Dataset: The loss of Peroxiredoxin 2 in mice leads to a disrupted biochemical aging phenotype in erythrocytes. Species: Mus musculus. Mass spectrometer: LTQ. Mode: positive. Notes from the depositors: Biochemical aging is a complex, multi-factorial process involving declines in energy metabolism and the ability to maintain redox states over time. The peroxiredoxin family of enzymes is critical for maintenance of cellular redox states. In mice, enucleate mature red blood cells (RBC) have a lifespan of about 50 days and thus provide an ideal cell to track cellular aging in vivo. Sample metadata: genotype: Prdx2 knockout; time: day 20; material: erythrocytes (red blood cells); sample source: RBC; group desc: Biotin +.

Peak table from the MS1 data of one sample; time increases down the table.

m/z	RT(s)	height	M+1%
730.3	292	2.3e4	-
326.4	292	2.2e4	-
434.6	292	1.7e4	-
414.3	292	1.4e4	-
562.2	293	7.2e4	-
637.2	293	5.0e4	-
744.6	293	2.3e4	-
733.0	293	2.0e4	-
501.4	293	1.1e4	-
756.5	293	1.8e4	-
580.1	294	3.3e4	49
193.2	294	3.1e4	-
422.8	294	1.8e4	-
230.1	294	6.1e4	-
586.3	294	4.8e4	-
416.5	294	3.5e4	-
412.4	294	2.2e4	-
589.1	294	1.3e4	-
403.9	294	7.8e4	-
343.2	294	6.2e4	-
488.2	294	2.7e4	-
342.3	295	2.6e4	-
250.1	295	2.5e4	-
526.2	295	1.7e4	-
326.2	295	1.7e4	-
835.4	295	1.4e4	-
125.2	295	1.0e4	-
201.0	295	7.8e4	-
218.1	295	6.6e4	-
284.1	295	4.0e4	-
304.0	295	2.9e4	-
575.3	295	1.9e4	-
510.5	295	1.1e4	-
372.2	295	1.0e4	-
262.0	296	3.2e4	-
573.4	296	1.7e4	-
624.0	296	1.1e4	-
304.3	296	8.0e4	-
332.0	296	7.2e4	-
503.3	296	6.5e4	28
209.1	296	5.8e4	-
333.1	296	4.9e4	-
337.3	296	3.0e4	-
334.1	296	2.0e4	-
482.1	296	1.8e4	-
680.3	296	1.5e4	-
670.0	296	1.2e4	-
490.3	296	1.2e4	-
691.4	296	9.7e3	-
403.1	297	6.3e4	-
586.2	297	6.1e4	-
409.3	297	4.0e4	-
423.3	297	4.0e4	-
635.4	297	3.2e4	-
408.3	297	3.1e4	-
519.2	297	3.0e4	44
386.3	297	2.8e4	-
435.5	297	2.7e4	-
405.1	297	2.4e4	-
563.3	297	2.3e4	-
381.4	297	2.2e4	-
948.2	297	2.0e4	-
807.2	297	1.5e4	-
450.6	297	1.5e4	-
406.4	297	1.4e4	-
672.8	297	1.3e4	-
534.5	297	1.2e4	-
372.8	297	1.1e4	-
380.1	297	1.1e4	-
859.7	297	1.0e4	-
377.3	297	6.8e4	38
356.1	297	6.2e4	-
399.3	297	5.3e4	-
518.2	297	3.6e4	-
160.3	297	3.3e4	-
357.2	297	3.2e4	-
630.3	297	2.5e4	51
361.3	297	2.4e4	-
674.1	297	1.5e4	-
652.0	297	1.1e4	-
390.4	298	3.4e4	-
154.2	298	1.2e4	-
389.1	298	6.9e4	30
352.3	298	6.1e4	-
329.2	298	5.2e4	-
351.2	298	4.3e4	-
353.3	298	3.7e4	-
331.2	298	3.4e4	-
350.2	298	3.0e4	-
481.2	298	1.7e4	-
491.3	298	1.2e4	-
749.9	298	9.7e3	-
113.2	298	1.6e4	-
853.5	298	1.5e4	-
672.4	298	1.2e4	-
129.1	299	6.7e4	-
452.3	299	2.1e4	-
857.1	299	1.3e4	-
655.8	299	9.4e3	-
576.2	299	3.6e4	-
159.2	299	3.2e4	-
813.1	299	3.0e4	-
804.5	299	2.3e4	-
834.3	299	2.0e4	-
607.5	299	1.9e4	-
808.2	299	1.8e4	-
840.8	299	1.6e4	-
497.1	299	1.5e4	-
859.3	299	1.4e4	-
477.5	299	1.4e4	-
708.4	299	1.2e4	-
494.8	299	1.2e4	-
523.1	300	2.7e4	-
500.3	300	2.5e4	-
475.3	300	2.5e4	-
578.2	300	1.2e4	-
311.1	300	6.4e4	-
328.0	300	5.9e4	-
505.4	300	4.6e4	40
464.2	300	3.5e4	-
806.4	300	3.3e4	-
524.0	300	3.0e4	-
465.1	300	2.9e4	-
676.4	300	2.3e4	-
522.3	300	2.0e4	-
525.1	300	1.9e4	-
840.1	300	1.7e4	-
550.2	300	1.4e4	-
837.1	300	1.4e4	-
436.6	300	1.3e4	-
405.4	300	1.2e4	-
466.0	301	4.7e4	39
412.1	301	4.2e4	-
242.2	301	2.8e4	-
320.2	301	2.8e4	-
448.1	301	2.6e4	-
469.3	301	2.4e4	-
449.3	301	2.3e4	-
468.2	301	2.0e4	-
450.2	301	1.9e4	-
381.5	301	1.8e4	-
850.6	301	1.3e4	-
551.3	301	1.2e4	-
535.4	301	1.1e4	-
411.3	301	7.9e4	-
512.2	301	4.2e4	-
432.1	301	4.1e4	-
827.8	301	3.9e4	-
463.3	301	2.5e4	-
443.4	301	1.9e4	-
430.4	301	1.7e4	-
712.7	301	1.5e4	-
671.3	301	1.5e4	-
820.4	301	1.4e4	-
612.4	301	1.2e4	-
496.0	301	1.2e4	-
108.2	301	1.0e4	-
865.5	301	9.4e3	-
797.6	301	9.4e3	-
437.2	302	5.5e4	-
313.2	302	2.8e4	-
835.3	302	2.3e4	-
735.9	302	1.5e4	-
253.1	302	7.3e4	-
410.3	302	4.0e4	-
829.2	302	3.2e4	-
458.2	302	1.9e4	-
467.9	302	1.4e4	-
541.4	302	1.3e4	-
243.2	302	5.3e4	-
333.3	302	5.1e4	-
494.2	302	1.8e4	-
156.2	302	1.2e4	-
272.2	303	3.2e4	-
571.7	303	1.9e4	-
689.1	303	1.8e4	-
559.2	303	1.7e4	-
530.3	303	1.3e4	-
657.2	303	1.3e4	-
578.5	303	1.2e4	-
709.2	303	1.2e4	-
532.2	303	1.1e4	-
605.4	303	8.0e4	34
326.5	303	7.6e4	-
561.4	303	6.6e4	40
649.4	303	6.3e4	34
433.4	303	5.3e4	-
104.2	303	4.9e4	-
600.2	303	4.9e4	47
276.1	303	4.0e4	-
606.3	303	3.7e4	-
644.3	303	3.3e4	62
693.4	303	2.7e4	42
843.0	303	2.3e4	-
807.9	303	2.2e4	-
485.2	303	1.8e4	-
479.1	303	1.8e4	-
710.6	303	1.7e4	-
456.2	303	1.7e4	-
604.3	303	1.3e4	-
